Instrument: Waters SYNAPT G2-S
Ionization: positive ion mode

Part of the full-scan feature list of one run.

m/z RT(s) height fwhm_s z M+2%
105.0338 800 4.0e2 101 - -
196.8789 800 3.5e2 56 - -
151.8621 800 2.6e2 48 - -
122.0711 803 7.7e2 15 - -
401.2376 803 5.8e2 25 - -
120.1025 803 4.0e2 15 - -
800.2429 803 3.9e2 56 - -
176.1286 803 3.5e2 133 - -
427.3877 803 3.0e2 53 - -
253.1944 803 2.6e2 40 - -
139.0503 807 9.4e2 254 - -
836.2227 807 8.5e2 101 - -
664.4518 807 7.2e2 48 - -
569.8216 807 6.7e2 15 - -
170.1174 807 5.2e2 85 - -
122.9564 807 4.2e2 121 - -
212.9882 807 4.1e2 176 - -
432.2771 807 4.1e2 28 - -
120.9821 807 4.0e2 81 - -
168.0476 807 3.9e2 93 - -
371.3311 807 3.8e2 32 - -
249.1975 807 3.1e2 33 - -
241.9646 807 2.7e2 43 - -
118.0654 807 2.7e2 28 - -
134.1178 812 1.0e3 128 - -
209.1667 812 8.3e2 80 - -
280.0976 812 3.9e2 85 - -
237.1618 812 3.6e2 40 - -
139.1234 812 3.4e2 76 - -
308.0481 812 3.0e2 36 - -
209.9146 812 2.7e2 32 - -
723.5081 812 2.4e2 28 - -
613.1714 815 6.6e2 32 - -
399.2500 815 4.6e2 72 - -
222.1707 815 3.4e2 20 - -
365.2754 815 2.9e2 25 - -
721.5107 820 1.0e3 40 - -
206.1180 820 7.3e2 218 - -
445.2628 820 5.6e2 153 - -
252.1941 820 4.7e2 126 - -
